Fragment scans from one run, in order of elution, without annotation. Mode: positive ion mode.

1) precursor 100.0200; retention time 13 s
(56.965, 6) (58.998, 58) (77.009, 40) (82.014, 100) (83.014, 5) (95.019, 6)

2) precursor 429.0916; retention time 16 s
(98.975, 6) (143.002, 5) (158.997, 9) (161.012, 9) (173.012, 16) (177.007, 4) (185.012, 5) (191.023, 7) (203.023, 26) (221.033, 8) (239.044, 10) (263.044, 14) (281.054, 16) (383.087, 100) (384.090, 7) (401.097, 9)

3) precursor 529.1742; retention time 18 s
(98.976, 1) (138.021, 1) (143.020, 1) (157.035, 1) (161.013, 1) (167.021, 1) (173.013, 1) (185.030, 1) (187.046, 1) (203.023, 2) (223.066, 2) (239.045, 1) (263.043, 1) (265.077, 3) (281.055, 2) (356.098, 1) (357.097, 1) (365.089, 1) (366.088, 1) (367.119, 6) (383.087, 11) (401.099, 1) (529.174, 100)

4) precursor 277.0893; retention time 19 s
(84.046, 11) (84.082, 11) (102.056, 5) (102.093, 5) (130.050, 10) (131.019, 13) (138.055, 4) (148.061, 12) (159.014, 9) (174.992, 13) (175.995, 4) (176.998, 4) (177.025, 32) (193.002, 9) (195.035, 6) (213.025, 16) (215.041, 7) (231.035, 7) (241.020, 26) (259.030, 100) (260.032, 13) (277.089, 47)

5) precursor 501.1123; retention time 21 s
(98.975, 5) (158.997, 8) (161.012, 7) (173.012, 13) (185.013, 5) (191.022, 4) (203.023, 25) (221.033, 8) (239.044, 7) (263.044, 14) (281.054, 15) (383.087, 100) (384.090, 8) (401.096, 7) (501.112, 8)

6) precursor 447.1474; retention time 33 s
(67.972, 4) (72.081, 8) (125.009, 4) (154.192, 4) (201.069, 5) (273.310, 5) (447.148, 100)

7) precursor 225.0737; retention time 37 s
(70.065, 4) (84.081, 5) (91.910, 4) (180.067, 6) (225.074, 100)

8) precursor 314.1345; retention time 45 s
(56.050, 10) (153.066, 21) (171.077, 100) (201.904, 4)

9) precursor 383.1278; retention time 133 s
(122.060, 20) (180.102, 100) (181.106, 7) (202.223, 5) (240.304, 5) (383.127, 35)

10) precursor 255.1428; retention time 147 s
(83.022, 6) (84.960, 4) (130.934, 3) (150.018, 3) (158.928, 5) (176.938, 3) (195.111, 15) (232.928, 12) (255.143, 100)

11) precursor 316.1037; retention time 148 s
(158.118, 12) (178.073, 21) (179.080, 100)

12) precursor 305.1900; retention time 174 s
(126.092, 7) (151.039, 8) (164.071, 8) (180.102, 100) (208.097, 17)

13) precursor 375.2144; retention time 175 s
(55.063, 5) (84.081, 6) (86.097, 13) (91.912, 8) (95.900, 5) (96.939, 6) (130.050, 8) (138.909, 6) (156.944, 6) (375.216, 100)

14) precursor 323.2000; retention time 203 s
(108.081, 66) (150.092, 5) (156.102, 7) (166.086, 9) (168.102, 100) (180.102, 21) (182.118, 12) (305.184, 4)

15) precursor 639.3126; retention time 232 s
(212.066, 47) (224.066, 80) (345.155, 100) (346.159, 9) (389.146, 48) (470.239, 20) (514.230, 36) (515.238, 4) (639.315, 12)

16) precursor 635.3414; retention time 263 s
(91.915, 4) (148.073, 22) (202.084, 34) (204.064, 5) (206.079, 17) (327.168, 15) (331.163, 100) (332.165, 7)

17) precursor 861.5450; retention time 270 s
(431.276, 11) (453.260, 100) (454.264, 11)

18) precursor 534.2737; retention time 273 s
(54.933, 4) (377.951, 6) (406.127, 5) (411.221, 10) (429.232, 29) (447.243, 84) (465.254, 100) (466.254, 17) (493.248, 9) (511.256, 45)

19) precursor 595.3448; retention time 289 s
(134.097, 10) (178.087, 10) (180.102, 100) (188.070, 16) (205.098, 4) (303.171, 36) (305.185, 4) (345.181, 4)

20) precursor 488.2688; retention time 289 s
(80.948, 51) (428.251, 4) (429.236, 11) (447.244, 38) (465.253, 100) (466.257, 7)

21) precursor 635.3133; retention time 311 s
(224.059, 24) (331.134, 12) (349.144, 100) (350.147, 7) (367.154, 22) (385.144, 7) (456.220, 5) (510.228, 21)

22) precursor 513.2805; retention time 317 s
(90.977, 100) (194.897, 6) (400.976, 7) (445.294, 55)

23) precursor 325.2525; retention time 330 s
(52.914, 4) (67.055, 4) (72.023, 4) (93.071, 5) (95.086, 8) (105.070, 6) (107.086, 5) (109.102, 5) (119.086, 6) (145.102, 32) (147.117, 86) (159.118, 10) (161.133, 7) (165.128, 6) (181.009, 5) (197.134, 7) (213.165, 7) (215.181, 8) (307.243, 25) (325.249, 100)

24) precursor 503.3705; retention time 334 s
(64.895, 2) (66.973, 3) (91.914, 3) (166.845, 2) (187.111, 4) (218.103, 2) (363.955, 3) (435.249, 25) (436.255, 3) (503.372, 100)

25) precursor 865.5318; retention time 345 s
(80.948, 100) (437.264, 16) (473.241, 36) (474.244, 4)

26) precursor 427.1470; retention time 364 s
(149.097, 13) (359.160, 100) (359.204, 4) (360.164, 15)

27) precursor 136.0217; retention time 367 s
(79.055, 2) (81.070, 6) (91.054, 5) (93.070, 4) (107.086, 5) (109.065, 6) (136.022, 100)

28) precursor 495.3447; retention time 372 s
(104.107, 21) (184.074, 13) (250.778, 6) (495.345, 100)

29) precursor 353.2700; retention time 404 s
(93.070, 2) (95.085, 2) (145.101, 3) (159.116, 3) (265.195, 3) (295.240, 8) (321.258, 59) (322.258, 4) (353.265, 100)

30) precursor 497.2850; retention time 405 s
(90.977, 100) (429.298, 90) (430.303, 11) (433.264, 6)

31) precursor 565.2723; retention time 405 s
(64.978, 12) (90.977, 14) (158.964, 59) (429.298, 100) (430.302, 12)

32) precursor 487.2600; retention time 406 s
(57.024, 7) (58.922, 6) (80.948, 100) (319.232, 8) (375.669, 8) (425.155, 10) (430.223, 9) (443.779, 8)

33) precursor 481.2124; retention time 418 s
(90.977, 11) (345.181, 6) (345.238, 100) (346.243, 13)

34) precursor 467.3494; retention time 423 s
(64.978, 53) (88.911, 25) (107.997, 27) (112.933, 27) (114.123, 26) (194.936, 41) (262.925, 100)

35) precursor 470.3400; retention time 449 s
(58.982, 5) (82.026, 5) (235.960, 6) (307.225, 11) (321.277, 43) (332.164, 7) (470.337, 100)

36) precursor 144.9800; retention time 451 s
(62.930, 19) (103.956, 12) (121.966, 100) (144.982, 5)

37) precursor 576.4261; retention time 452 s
(147.117, 4) (319.245, 6) (355.263, 100) (355.304, 5) (356.269, 15) (373.276, 14)

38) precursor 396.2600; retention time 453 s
(142.128, 4) (172.050, 7) (174.976, 4) (206.978, 4) (247.204, 42) (310.344, 5) (396.265, 100)

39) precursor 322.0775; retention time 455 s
(281.052, 11) (283.031, 11) (299.062, 100) (300.062, 11)

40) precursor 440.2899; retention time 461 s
(90.977, 22) (91.912, 6) (147.118, 5) (158.964, 7) (186.066, 10) (236.119, 5) (277.215, 22) (293.685, 5) (345.841, 5) (440.289, 100)

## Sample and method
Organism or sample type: Rattus norvegicus
Mass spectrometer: Q Exactive
Study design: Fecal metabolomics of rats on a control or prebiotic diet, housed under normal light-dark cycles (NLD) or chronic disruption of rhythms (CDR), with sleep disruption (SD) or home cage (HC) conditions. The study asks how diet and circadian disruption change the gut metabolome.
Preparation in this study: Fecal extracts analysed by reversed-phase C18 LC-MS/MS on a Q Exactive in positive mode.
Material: feces
Treatment: prebiotic diet
Setting: normal light-dark cycle
Data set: ONR Primary - Rat - fecal
